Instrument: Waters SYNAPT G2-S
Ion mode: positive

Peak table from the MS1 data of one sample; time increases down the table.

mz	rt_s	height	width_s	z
522.355	492	3.7e3	3	-
286.311	492	2.6e3	4	1
489.283	492	2.4e3	5	1
621.360	492	2.3e3	9	1
149.024	492	1.7e3	4	-
665.385	492	1.7e3	8	1
649.414	492	1.3e3	9	-
555.292	492	7.4e2	5	-
671.456	492	6.0e2	9	-
520.328	492	5.0e2	6	-
383.278	492	4.9e2	6	-
345.264	492	4.2e2	6	-
737.465	492	3.4e2	6	-
539.379	493	5.9e3	6	1
533.309	493	5.1e3	4	1
577.335	493	3.6e3	6	1
512.379	493	3.4e3	5	1
583.404	493	3.1e3	6	1
277.215	493	1.9e3	5	1
627.431	493	1.5e3	8	1
709.418	493	8.0e2	8	1
341.316	493	7.6e2	6	-
962.414	493	7.2e2	5	-
666.384	493	5.4e2	8	-
317.208	493	5.3e2	3	-
978.385	493	4.6e2	7	-
561.361	494	6.1e3	5	1
605.387	494	2.3e3	7	1
400.342	494	1.5e3	5	-
230.249	494	4.0e2	5	-
372.347	495	5.3e3	5	-
217.104	495	3.0e2	19	-
317.115	496	6.2e2	3	-
304.299	497	8.2e2	11	-
457.366	497	4.0e2	6	-
428.374	498	1.0e3	6	1
574.298	498	6.1e2	3	-
263.237	498	5.0e2	9	-
557.415	498	4.0e2	4	-
355.285	498	3.6e2	7	-
336.230	498	3.3e2	5	-
544.338	499	2.7e3	5	1
255.232	499	4.2e2	10	-
104.107	499	4.1e2	8	-
504.343	500	1.7e3	4	1
401.236	500	6.0e2	23	-
416.373	502	2.1e3	5	1
279.232	502	1.5e3	6	-
812.441	502	9.2e2	32	-
810.427	502	6.3e2	28	-
319.225	502	5.1e2	9	-
556.444	502	4.1e2	5	-
251.128	502	3.8e2	15	-
421.229	503	3.2e2	19	-
358.368	504	2.7e3	4	-
363.154	504	1.0e3	8	-
702.497	504	9.6e2	3	-
379.129	504	5.3e2	7	-
301.075	504	4.7e2	10	-
349.236	504	4.1e2	6	-
305.244	504	3.9e2	6	-
689.494	504	3.3e2	8	-
972.480	504	3.2e2	15	-
345.206	504	3.1e2	11	-
462.291	504	2.9e2	16	-
533.317	504	2.9e2	8	-
614.446	505	2.3e3	3	1
644.496	505	3.0e2	9	-
582.375	506	4.2e3	4	-
570.422	506	3.0e3	5	-
369.383	506	1.0e3	5	-
314.342	506	3.8e2	5	-
227.200	507	5.7e3	4	1
506.358	507	1.0e3	4	-
586.456	507	3.8e2	4	-
628.427	507	3.8e2	14	-
776.543	507	3.0e2	9	1
508.376	508	4.2e3	4	1
613.056	508	3.1e3	3	-
283.224	508	2.4e3	4	-
575.101	508	2.0e3	5	-
766.531	508	8.0e2	5	-
468.388	508	4.3e2	6	1
774.518	508	3.6e2	5	-
722.503	509	1.1e3	5	-
678.483	509	5.8e2	6	-
291.230	509	5.6e2	6	-
730.495	509	4.8e2	6	-
327.250	509	4.4e2	9	-
601.435	509	4.4e2	6	-
634.450	510	2.4e3	4	1
678.475	510	1.2e3	7	-
679.480	510	8.6e2	5	-
329.187	510	6.7e2	7	-
686.467	510	6.3e2	6	1
642.443	510	4.6e2	6	1
363.311	510	3.6e2	10	-
590.426	511	3.9e3	4	1
313.214	511	1.6e3	5	-
810.421	511	6.3e2	9	-
